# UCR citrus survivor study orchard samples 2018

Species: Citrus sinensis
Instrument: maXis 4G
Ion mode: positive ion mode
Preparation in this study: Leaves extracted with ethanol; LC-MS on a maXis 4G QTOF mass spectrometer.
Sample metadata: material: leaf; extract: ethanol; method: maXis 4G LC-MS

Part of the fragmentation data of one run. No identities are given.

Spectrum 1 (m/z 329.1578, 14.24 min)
Top (> 70 %) | 327.1599 / 329.1576
High (30–70 %) | 297.1103
Mid (10–30 %) | 137.0563 / 138.0628 / 179.0659 / 183.0606 / 197.0816 / 239.0697 / 255.0717 / 255.1268 / 259.0981 / 266.8915 / 271.0968 / 285.1055
Low (≤ 10 %) | 137.0994 / 203.0311 / 280.9022

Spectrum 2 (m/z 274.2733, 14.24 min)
Top (> 70 %) | 274.2769
High (30–70 %) | 202.0859
Mid (10–30 %) | 172.0761 / 256.1394 / 256.2598
Low (≤ 10 %) | 107.9655 / 149.0697 / 160.1372 / 193.1603 / 198.0916 / 210.2181 / 224.1052 / 225.1145 / 230.0406 / 251.9724 / 256.2249 / 272.0912 / 272.1158

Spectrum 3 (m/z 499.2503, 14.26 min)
Top (> 70 %) | 497.2378
High (30–70 %) | 123.0432 / 193.0834 / 499.2505
Mid (10–30 %) | 139.0374 / 152.0851 / 181.0885 / 223.0948 / 226.9529 / 237.1115 / 237.1491 / 255.1191 / 259.0987 / 271.1149 / 293.1824 / 307.1540 / 322.2494 / 367.1882

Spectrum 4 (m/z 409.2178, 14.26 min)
Top (> 70 %) | 409.2199
High (30–70 %) | 407.2041
Mid (10–30 %) | 121.0233 / 123.0475 / 137.0556 / 159.0444 / 177.0811 / 179.0656 / 179.1071 / 195.0979 / 221.1133 / 279.1649 / 295.1216 / 351.1696
Low (≤ 10 %) | 277.1813 / 279.1209 / 335.1832 / 407.3118

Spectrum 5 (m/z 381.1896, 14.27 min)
Top (> 70 %) | 381.1884
High (30–70 %) | 313.1495
Mid (10–30 %) | 121.0617 / 123.0431 / 137.0562 / 179.1039 / 193.0842 / 197.0756 / 209.0752 / 235.1326 / 237.1109 / 255.1219 / 267.1220 / 271.0951 / 313.0899 / 314.1501 / 379.1844 / 379.2610

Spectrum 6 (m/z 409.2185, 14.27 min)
Top (> 70 %) | 409.2172
High (30–70 %) | 407.2014 / 407.2483
Mid (10–30 %) | 83.0115 / 90.9741 / 121.0999 / 123.0424 / 163.0722 / 177.0868 / 195.1020 / 197.0980 / 211.0579 / 237.1158 / 238.9970 / 277.1374 / 349.1643 / 349.2009 / 351.1909

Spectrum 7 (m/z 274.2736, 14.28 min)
Top (> 70 %) | 274.2762
High (30–70 %) | 172.0732
Mid (10–30 %) | 94.9554 / 102.0923 / 140.9762 / 144.0832 / 194.0517 / 202.0915 / 207.1008 / 217.0853 / 218.9930 / 226.0882
Low (≤ 10 %) | 129.0678 / 133.9276 / 216.0957 / 230.0495 / 256.1319 / 259.1264

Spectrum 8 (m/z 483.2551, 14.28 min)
Top (> 70 %) | 481.2451
High (30–70 %) | 481.2049 / 483.2523
Mid (10–30 %) | 111.0450 / 123.0423 / 163.0743 / 179.1027 / 181.0798 / 187.0386 / 191.0715 / 193.0859 / 207.0726 / 249.1079 / 251.1346 / 252.0696 / 348.1769 / 351.1817 / 480.2663

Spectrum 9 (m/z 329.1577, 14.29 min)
Top (> 70 %) | 327.1542
High (30–70 %) | 329.1606
Mid (10–30 %) | 123.0480 / 137.0573 / 141.0565 / 160.0311 / 170.1058 / 189.0557 / 197.0775 / 239.0708 / 241.0483 / 253.0857 / 285.1087 / 297.1141
Low (≤ 10 %) | 82.9460 / 99.0433 / 271.1048 / 282.0932

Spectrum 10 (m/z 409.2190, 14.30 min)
Top (> 70 %) | 407.2009 / 409.2196
High (30–70 %) | 137.0576 / 181.0797
Mid (10–30 %) | 177.0836 / 197.0803 / 199.0768 / 217.1259 / 242.2176 / 249.1073 / 279.1363 / 281.0985 / 291.1564 / 293.1041 / 335.1865 / 339.1372 / 369.1286 / 407.2356

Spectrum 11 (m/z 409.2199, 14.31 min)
Top (> 70 %) | 409.2187
High (30–70 %) | 407.2064
Mid (10–30 %) | 123.0388 / 158.9655 / 179.1039 / 195.0934 / 197.0809 / 237.1122 / 407.1085 / 407.1572 / 407.3166
Low (≤ 10 %) | 138.0653 / 147.0787 / 224.1028 / 278.1472 / 279.1271 / 347.2158 / 395.2788

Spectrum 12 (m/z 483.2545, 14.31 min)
Top (> 70 %) | 483.2538
High (30–70 %) | 197.0819 / 253.1039 / 259.1038 / 309.1299 / 481.2457
Mid (10–30 %) | 80.0208 / 123.0443 / 193.0850 / 237.1182 / 238.1092 / 279.1183 / 293.1367 / 311.1460 / 316.1931 / 367.1799 / 461.8407 / 480.2245

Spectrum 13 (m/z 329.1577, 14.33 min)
Top (> 70 %) | 327.1577 / 329.1579
High (30–70 %) | 239.0698 / 241.0479 / 243.0654 / 285.1116
Mid (10–30 %) | 90.9771 / 123.0396 / 179.0699 / 183.0787 / 212.0666 / 213.0140 / 223.1057 / 231.0667 / 255.0682 / 263.8901 / 286.1161 / 297.1079

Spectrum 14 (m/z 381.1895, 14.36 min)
Top (> 70 %) | 381.1882
High (30–70 %) | 313.1417 / 379.1690 / 379.2078 / 379.2449
Mid (10–30 %) | 123.0417 / 165.0871 / 177.0877 / 179.1079 / 209.0769 / 249.1187 / 253.1028 / 255.1256 / 257.0852 / 268.1337 / 295.1563 / 314.1451 / 319.2302

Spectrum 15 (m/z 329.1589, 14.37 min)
Top (> 70 %) | 327.1592
High (30–70 %) | 271.1016 / 329.1599
Mid (10–30 %) | 123.0404 / 128.0635 / 197.0789 / 213.0568 / 253.1099 / 254.0934 / 255.0684 / 259.0955 / 272.1016 / 285.1156
Low (≤ 10 %) | 183.0631 / 185.0583 / 207.7760 / 252.0789 / 261.1098

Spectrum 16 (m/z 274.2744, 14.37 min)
Top (> 70 %) | 274.2772
Mid (10–30 %) | 80.9468 / 132.9950 / 202.0852 / 226.0890
Low (≤ 10 %) | 113.0950 / 144.0794 / 145.0876 / 161.0391 / 172.0804 / 187.0723 / 200.0703 / 206.8971 / 213.0515 / 215.0003 / 242.1021 / 253.0551 / 256.1374

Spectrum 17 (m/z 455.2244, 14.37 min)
Top (> 70 %) | 123.0405 / 137.0553 / 453.2068 / 455.2291
High (30–70 %) | 80.9473 / 82.9430 / 153.0555 / 179.0682 / 181.0858 / 187.0374 / 209.0832 / 452.4846 / 453.2768
Mid (10–30 %) | 135.0418 / 135.0805 / 204.9930 / 216.9324 / 253.1080

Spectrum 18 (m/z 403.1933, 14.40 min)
Top (> 70 %) | 401.1799
High (30–70 %) | 80.9473 / 123.0417 / 197.0801
Mid (10–30 %) | 83.0069 / 108.0046 / 125.0216 / 137.0898 / 147.1197 / 170.9565 / 211.0946 / 220.0172 / 283.1306 / 335.1147 / 343.2312 / 361.2264 / 383.0398 / 401.2320

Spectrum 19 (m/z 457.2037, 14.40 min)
Top (> 70 %) | 455.2260 / 457.2061
High (30–70 %) | 179.0651 / 181.0844
Mid (10–30 %) | 137.0582 / 149.0569 / 156.9842 / 160.0341 / 165.0465 / 165.0823 / 165.1303 / 177.0129 / 197.0726 / 209.0843 / 259.0477 / 273.1111 / 337.2429 / 455.3018

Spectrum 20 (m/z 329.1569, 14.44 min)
Top (> 70 %) | 327.1617
High (30–70 %) | 329.1607
Mid (10–30 %) | 90.9762 / 137.0577 / 197.0741 / 211.0878 / 212.8795 / 213.0569 / 239.0728 / 241.0431 / 272.1005 / 297.1092 / 327.2203
Low (≤ 10 %) | 183.0784 / 192.0243 / 199.0865 / 271.0962 / 298.1205

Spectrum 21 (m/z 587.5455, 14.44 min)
Top (> 70 %) | 587.5468
Mid (10–30 %) | 585.2919
Low (≤ 10 %) | 90.9772 / 123.0406 / 153.0508 / 166.0620 / 181.0823 / 209.0696 / 226.9544 / 243.1683 / 255.1246 / 269.1322 / 273.1787 / 323.1617 / 349.1350 / 482.1842 / 514.4151 / 584.2885

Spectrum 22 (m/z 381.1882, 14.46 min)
Top (> 70 %) | 381.1880
Mid (10–30 %) | 137.0574 / 163.0767 / 179.1024 / 184.8873 / 197.0816 / 209.0746 / 210.0865 / 222.0721 / 237.1024 / 251.0934 / 259.1673 / 271.0887 / 313.1470 / 314.1451 / 336.1832 / 379.1733 / 379.2447

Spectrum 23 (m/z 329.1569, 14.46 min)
Top (> 70 %) | 327.1601
High (30–70 %) | 329.1598
Mid (10–30 %) | 123.0413 / 168.0550 / 183.0742 / 211.0722 / 239.0705 / 253.0821 / 253.1440 / 259.0978 / 271.0952 / 297.1180
Low (≤ 10 %) | 151.0732 / 161.0419 / 212.0840 / 213.0567 / 253.0378 / 285.1158

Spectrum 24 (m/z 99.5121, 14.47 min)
Top (> 70 %) | 88.0041
High (30–70 %) | 97.0089 / 98.0071
Mid (10–30 %) | 82.0538 / 97.0296

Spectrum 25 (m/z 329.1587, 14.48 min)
Top (> 70 %) | 327.1618
High (30–70 %) | 239.0693 / 329.1553
Mid (10–30 %) | 83.0107 / 90.9752 / 121.0623 / 158.9643 / 183.0827 / 197.0827 / 241.0484 / 255.0646 / 256.0705 / 271.0912 / 272.1030 / 285.1154 / 286.1142 / 297.1094 / 298.1155

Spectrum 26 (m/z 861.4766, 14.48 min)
Top (> 70 %) | 861.4706
Mid (10–30 %) | 90.9755 / 198.9665 / 226.9524 / 329.0236 / 583.2518 / 584.2611
Low (≤ 10 %) | 166.0870 / 216.9215 / 255.1062 / 271.0004 / 313.1538 / 404.2896 / 526.9671 / 605.2761 / 606.2224 / 633.5534 / 694.3577

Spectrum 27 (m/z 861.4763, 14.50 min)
Top (> 70 %) | 861.4716
Mid (10–30 %) | 281.1351 / 329.0249 / 583.2514 / 605.2407 / 639.5036
Low (≤ 10 %) | 153.1272 / 158.9651 / 168.8837 / 270.9862 / 322.8831 / 345.0246 / 588.8190 / 606.2355 / 617.8918 / 627.9836 / 727.2352 / 858.7203

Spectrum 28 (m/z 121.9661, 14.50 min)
Top (> 70 %) | 121.9665
Mid (10–30 %) | 94.0637

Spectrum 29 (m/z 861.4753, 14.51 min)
Top (> 70 %) | 861.4760
Mid (10–30 %) | 329.0276 / 605.2304
Low (≤ 10 %) | 147.0019 / 226.9522 / 288.9949 / 323.1928 / 355.8905 / 359.1346 / 412.2073 / 422.8779 / 583.2585 / 584.2620 / 591.8736 / 606.2396 / 857.4581 / 857.5070 / 857.6588

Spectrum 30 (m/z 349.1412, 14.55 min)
Top (> 70 %) | 349.1438
Mid (10–30 %) | 347.2465
Low (≤ 10 %) | 116.9942 / 142.9805 / 194.0943 / 211.0617 / 216.0635 / 216.9192 / 217.0164 / 221.1082 / 224.0235 / 227.0749 / 253.2274 / 271.0991 / 281.0982 / 283.0825 / 308.3066 / 347.1839

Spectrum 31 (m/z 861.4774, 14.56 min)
Top (> 70 %) | 861.4756
Mid (10–30 %) | 270.9837 / 329.0273 / 583.2455 / 605.2394
Low (≤ 10 %) | 158.9670 / 200.9505 / 216.9213 / 226.9541 / 268.9733 / 301.2108 / 320.8740 / 324.1986 / 330.0289 / 584.2532 / 585.2584 / 606.2358 / 639.4932

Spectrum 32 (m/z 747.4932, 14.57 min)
Top (> 70 %) | 747.4995
High (30–70 %) | 148.9988 / 226.9500 / 430.9260
Mid (10–30 %) | 95.0862 / 123.1161 / 158.9653 / 216.9213 / 268.8661 / 268.9586 / 351.0821 / 362.9311 / 404.9188 / 472.8943 / 602.5107 / 621.4850 / 639.4838 / 677.6394

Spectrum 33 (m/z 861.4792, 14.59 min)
Top (> 70 %) | 861.4780
Mid (10–30 %) | 226.9552 / 270.9870 / 329.0263 / 583.2526 / 605.2268 / 606.2348
Low (≤ 10 %) | 90.9757 / 158.9657 / 289.0005 / 301.2121 / 317.9087 / 326.9993 / 584.2501 / 592.8190 / 605.2742 / 607.2510 / 609.2559

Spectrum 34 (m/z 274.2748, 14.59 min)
Top (> 70 %) | 274.2758
Mid (10–30 %) | 172.0744 / 202.0852
Low (≤ 10 %) | 80.9472 / 85.1033 / 88.0749 / 102.0900 / 106.0916 / 137.0095 / 161.0760 / 176.0217 / 202.0568 / 203.0881 / 215.1262 / 224.1059 / 241.1090 / 256.1342 / 256.2621

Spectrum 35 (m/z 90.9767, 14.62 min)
Top (> 70 %) | 88.0044
High (30–70 %) | 89.0014
Mid (10–30 %) | 79.0004
Low (≤ 10 %) | 79.0170 / 87.9325

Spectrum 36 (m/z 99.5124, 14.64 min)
Top (> 70 %) | 97.0090
High (30–70 %) | 88.0045
Mid (10–30 %) | 89.0016 / 98.0076
Low (≤ 10 %) | 76.9322 / 76.9871 / 78.9988 / 83.9981 / 84.9915 / 89.0380

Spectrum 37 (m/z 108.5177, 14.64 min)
Top (> 70 %) | 87.0048 / 98.0127
High (30–70 %) | 88.0037 / 96.0102
Mid (10–30 %) | 76.9992 / 77.9984 / 86.0057 / 95.0003 / 97.0097 / 102.9566
Low (≤ 10 %) | 78.9973 / 89.0084 / 89.9052 / 97.1007 / 99.9510

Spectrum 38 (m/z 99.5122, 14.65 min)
Top (> 70 %) | 97.0094
High (30–70 %) | 88.0038
Mid (10–30 %) | 78.9985 / 89.0021 / 98.0078
Low (≤ 10 %) | 77.9993 / 79.0181 / 79.9966 / 83.9942 / 87.0063 / 93.0016 / 96.0092

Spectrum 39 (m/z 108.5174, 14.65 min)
Top (> 70 %) | 87.0040
High (30–70 %) | 77.9982 / 96.0093
Mid (10–30 %) | 86.0065 / 88.0037 / 97.0089 / 98.0124 / 105.0133 / 106.0143
Low (≤ 10 %) | 79.9429 / 82.9988 / 86.9464 / 90.0090 / 90.9498 / 94.0117 / 95.0123 / 99.0174 / 99.9475

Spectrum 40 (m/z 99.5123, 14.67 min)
Top (> 70 %) | 88.0046 / 97.0096
High (30–70 %) | 78.9998 / 96.0081 / 98.0066
Mid (10–30 %) | 79.9973 / 87.0045 / 89.0010
Low (≤ 10 %) | 81.9380 / 86.9912 / 93.9976

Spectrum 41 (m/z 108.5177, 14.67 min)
Top (> 70 %) | 87.0038
High (30–70 %) | 96.0089
Mid (10–30 %) | 77.9990 / 82.9957
Low (≤ 10 %) | 86.0070 / 88.0026 / 90.9476 / 95.0135 / 97.0099 / 98.0152 / 99.9502 / 105.0144 / 106.0133

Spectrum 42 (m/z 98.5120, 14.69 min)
Top (> 70 %) | 87.0042
High (30–70 %) | 96.0099
Mid (10–30 %) | 77.9979 / 78.9981 / 79.0184 / 88.0042 / 88.0220 / 97.0095
Low (≤ 10 %) | 77.0008 / 83.9323

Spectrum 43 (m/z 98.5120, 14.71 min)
Top (> 70 %) | 87.0038 / 96.0091
High (30–70 %) | 77.9991
Mid (10–30 %) | 88.0037 / 97.0093
Low (≤ 10 %) | 82.9954 / 86.0056 / 90.9476 / 96.8672

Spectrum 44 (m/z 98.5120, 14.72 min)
Top (> 70 %) | 87.0039
High (30–70 %) | 96.0097
Mid (10–30 %) | 77.9987 / 97.0092
Low (≤ 10 %) | 81.9367 / 82.9990 / 86.0062 / 88.0049

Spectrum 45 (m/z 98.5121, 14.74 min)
Top (> 70 %) | 87.0039 / 96.0096
Mid (10–30 %) | 77.9992
Low (≤ 10 %) | 78.9995 / 82.9971 / 86.0064 / 86.9624 / 88.0037 / 88.0208 / 95.0110 / 97.0106

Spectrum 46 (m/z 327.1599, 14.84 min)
Top (> 70 %) | 327.1619
Mid (10–30 %) | 239.0706 / 264.8738 / 271.0959 / 282.8834 / 285.1103 / 297.1126
Low (≤ 10 %) | 172.8623 / 202.8698 / 208.8878 / 211.0733 / 213.0571 / 227.0713 / 229.0502 / 241.0522 / 259.1008 / 285.0204 / 311.1318

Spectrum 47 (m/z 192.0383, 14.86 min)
Top (> 70 %) | 128.9500 / 172.0262
High (30–70 %) | 123.9635 / 126.9546 / 141.9697 / 143.0259 / 146.0213 / 146.9589 / 160.0138 / 169.9611 / 181.0331 / 185.0563 / 192.0353
Mid (10–30 %) | 82.9378 / 142.0370 / 151.9421 / 152.0308 / 178.9615

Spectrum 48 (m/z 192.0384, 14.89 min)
Top (> 70 %) | 128.9517
High (30–70 %) | 146.9629 / 160.0149 / 181.0307 / 185.0575 / 192.0395
Mid (10–30 %) | 131.0481 / 144.9633 / 148.9906 / 151.0417 / 159.0338 / 160.9520 / 168.9252 / 172.0165 / 175.0378 / 183.0321 / 187.0430 / 189.0610

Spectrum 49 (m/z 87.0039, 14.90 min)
Top (> 70 %) | 87.0044
Mid (10–30 %) | 77.9987
Low (≤ 10 %) | 82.9943

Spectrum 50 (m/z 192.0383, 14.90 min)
Top (> 70 %) | 135.0437 / 146.9567 / 160.0172 / 172.0275 / 185.0574 / 189.0537 / 192.0388
High (30–70 %) | 79.0132 / 96.9601 / 123.9622 / 128.9503 / 131.0498 / 131.9751 / 157.0651 / 159.0376 / 162.0447 / 164.9852 / 179.0398

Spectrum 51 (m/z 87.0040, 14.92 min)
Top (> 70 %) | 87.0037
Mid (10–30 %) | 80.9084
Low (≤ 10 %) | 77.9975

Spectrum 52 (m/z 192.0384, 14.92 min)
Top (> 70 %) | 146.9597 / 192.0384
High (30–70 %) | 128.9472 / 147.0466 / 149.9351 / 150.9362 / 160.0185 / 164.9893 / 172.0292
Mid (10–30 %) | 157.0727 / 158.0116 / 159.0418 / 167.9813 / 170.0458 / 171.0937 / 177.9592 / 185.0591 / 190.0380

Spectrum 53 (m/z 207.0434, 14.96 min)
Top (> 70 %) | 125.9875 / 141.9816 / 185.0584
High (30–70 %) | 116.9713 / 124.9083 / 130.0397 / 130.9571 / 143.9884 / 153.0694 / 156.0446 / 163.9837 / 167.0343 / 173.0320 / 176.0382 / 186.9314 / 194.0546 / 205.0464 / 207.0445

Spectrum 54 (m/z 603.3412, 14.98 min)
Top (> 70 %) | 345.2424
High (30–70 %) | 349.1408
Mid (10–30 %) | 125.0564 / 213.0551 / 243.1724 / 281.0758 / 346.2419 / 603.3326
Low (≤ 10 %) | 228.0780 / 229.0861 / 273.0803 / 347.2412 / 350.1428 / 359.0181 / 374.0023 / 394.0249 / 491.1439 / 492.1382

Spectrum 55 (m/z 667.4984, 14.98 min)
Top (> 70 %) | 345.2414
High (30–70 %) | 243.1712
Mid (10–30 %) | 203.1765 / 346.2464 / 349.1397
Low (≤ 10 %) | 125.0551 / 212.0113 / 244.1751 / 268.0730 / 317.0018 / 350.1480 / 367.0058 / 439.1071 / 446.1023 / 553.2381 / 623.2815 / 633.3249 / 658.2290

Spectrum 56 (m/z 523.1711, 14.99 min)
Top (> 70 %) | 265.0820
High (30–70 %) | 281.0790
Mid (10–30 %) | 213.0572 / 266.0908 / 267.1011 / 299.0881
Low (≤ 10 %) | 134.1023 / 143.0518 / 239.0386 / 258.0928 / 259.0099 / 259.1001 / 260.1065 / 282.0871 / 292.9824 / 386.1050 / 405.1169 / 507.4959

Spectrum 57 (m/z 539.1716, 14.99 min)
Top (> 70 %) | 281.0801
Mid (10–30 %) | 282.0816 / 299.0917
Low (≤ 10 %) | 84.9575 / 143.0283 / 185.0597 / 195.0547 / 204.1818 / 213.0535 / 229.0850 / 307.2841 / 331.0467 / 349.0597 / 385.0682 / 401.1006 / 419.1109 / 426.1426 / 498.4828

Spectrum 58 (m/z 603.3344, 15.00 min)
Top (> 70 %) | 345.2401
High (30–70 %) | 243.1722 / 349.1427
Mid (10–30 %) | 125.0578 / 185.0565 / 213.0558 / 228.0817 / 229.0880 / 346.2472
Low (≤ 10 %) | 81.0316 / 107.0833 / 183.0951 / 214.0582 / 258.0934 / 350.1473 / 359.7954 / 377.0294 / 491.1505

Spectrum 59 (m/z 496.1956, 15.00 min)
Top (> 70 %) | 265.0839
High (30–70 %) | 267.0991
Mid (10–30 %) | 251.0671 / 266.0863 / 269.0764
Low (≤ 10 %) | 165.0715 / 213.0545 / 213.0922 / 252.0672 / 253.0905 / 267.0592 / 268.1067 / 269.2120 / 385.0858 / 386.1046 / 387.1014 / 394.0930 / 403.1222

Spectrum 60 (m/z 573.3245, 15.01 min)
Top (> 70 %) | 345.2403
High (30–70 %) | 349.1408
Mid (10–30 %) | 125.0595 / 213.0535 / 243.1709 / 346.2449
Low (≤ 10 %) | 81.0307 / 105.0709 / 107.0840 / 183.0983 / 228.0811 / 251.0648 / 261.9838 / 327.1662 / 342.1136 / 347.2471 / 350.1428 / 364.0573

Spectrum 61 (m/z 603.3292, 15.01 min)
Top (> 70 %) | 345.2395
Mid (10–30 %) | 213.0569 / 228.0794 / 243.1725 / 349.1385
Low (≤ 10 %) | 81.0312 / 125.0580 / 210.0347 / 214.0630 / 243.0596 / 266.0650 / 280.1295 / 281.0791 / 346.2426 / 350.1488 / 374.0095 / 386.1138 / 491.1497

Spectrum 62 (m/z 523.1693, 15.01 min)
Top (> 70 %) | 265.0851
High (30–70 %) | 281.0794
Mid (10–30 %) | 266.0882 / 267.1027
Low (≤ 10 %) | 229.0988 / 232.9441 / 243.0651 / 260.1126 / 273.0493 / 282.0854 / 285.1137 / 299.0879 / 302.9716 / 333.0649 / 387.1111 / 411.1362 / 436.2293 / 521.1332

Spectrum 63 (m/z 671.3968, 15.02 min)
Top (> 70 %) | 345.2410 / 349.1423
Mid (10–30 %) | 346.2430 / 350.1383
Low (≤ 10 %) | 144.0594 / 163.1474 / 184.0555 / 229.0798 / 262.9650 / 290.9569 / 296.8577 / 303.0543 / 343.2298 / 345.0331 / 346.9976 / 361.0449 / 367.0047 / 433.1026

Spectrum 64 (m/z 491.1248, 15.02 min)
Top (> 70 %) | 265.0846
Mid (10–30 %) | 251.0678 / 260.1043 / 266.0869 / 267.0987
Low (≤ 10 %) | 175.0397 / 189.0534 / 213.0550 / 229.0854 / 243.0618 / 243.1022 / 244.1103 / 246.1253 / 259.0969 / 269.0756 / 272.0831 / 281.0782 / 386.1046
